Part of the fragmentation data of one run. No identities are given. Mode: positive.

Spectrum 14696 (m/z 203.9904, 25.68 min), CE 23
strong (>30%): 203.9908
medium (5-30%): 105.0486 173.1634

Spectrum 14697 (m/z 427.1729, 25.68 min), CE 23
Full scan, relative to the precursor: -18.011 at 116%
strong (>30%): 427.1718
medium (5-30%): 56.0611 115.0059 142.0888 313.7582 415.7957

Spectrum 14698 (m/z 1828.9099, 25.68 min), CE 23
strong (>30%): 155.7191 157.9224 174.1859 190.8312 412.8401 628.3092 727.1441 1572.8290

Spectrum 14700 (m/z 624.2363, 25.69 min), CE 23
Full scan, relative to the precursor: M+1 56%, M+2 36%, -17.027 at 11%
strong (>30%): 167.0638 202.0889 216.2643 239.0957 239.7307 366.4160 534.5416 581.0577

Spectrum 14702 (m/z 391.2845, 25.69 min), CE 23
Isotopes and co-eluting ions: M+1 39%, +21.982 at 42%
strong (>30%): 108.9938 145.0885 172.1068 209.8954 216.0839

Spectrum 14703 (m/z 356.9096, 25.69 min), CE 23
strong (>30%): 88.9349 89.9566 144.0319 212.9627 240.0988 252.9103 287.0081

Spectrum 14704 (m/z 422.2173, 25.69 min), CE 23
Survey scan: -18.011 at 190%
strong (>30%): 68.2302 74.2077 81.2779 81.9092 84.1384 84.4032 114.4601 115.8225 122.5057 177.4711 181.5525 238.2401 406.7987

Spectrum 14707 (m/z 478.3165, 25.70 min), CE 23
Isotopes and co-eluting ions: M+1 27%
strong (>30%): 60.9732 88.9782 181.0290 187.0529 188.0311 212.7742 249.2869 261.0686 392.9007

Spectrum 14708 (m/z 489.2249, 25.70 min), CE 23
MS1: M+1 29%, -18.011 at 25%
strong (>30%): 489.2252
medium (5-30%): 55.9984 199.1565 241.0712 402.8572

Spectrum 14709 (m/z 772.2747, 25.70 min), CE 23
strong (>30%): 83.0249 107.9670 197.9823 239.0954 260.2399 295.1048 302.9709 403.8007 612.1836

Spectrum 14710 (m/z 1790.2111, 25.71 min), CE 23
strong (>30%): 176.7253 202.0889 241.1573 266.8994 351.7067 429.6731 435.0172 579.6312 660.5891 767.9623 812.0387 821.8259 1416.4352

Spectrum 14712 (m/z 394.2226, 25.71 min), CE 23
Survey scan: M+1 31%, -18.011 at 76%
strong (>30%): 100.9291 177.1284 191.8665 202.0658 279.0629 295.9971

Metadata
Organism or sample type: Homo sapiens
Mass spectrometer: Thermo Orbitrap Exploris 240
Study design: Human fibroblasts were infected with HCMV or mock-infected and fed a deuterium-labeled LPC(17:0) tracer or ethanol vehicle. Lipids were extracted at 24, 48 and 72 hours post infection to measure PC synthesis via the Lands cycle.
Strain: HFF-hTERT fibroblasts
Treatment: mock infection
Time: 24 hours post infection
Material: cultured fibroblast cells
Sample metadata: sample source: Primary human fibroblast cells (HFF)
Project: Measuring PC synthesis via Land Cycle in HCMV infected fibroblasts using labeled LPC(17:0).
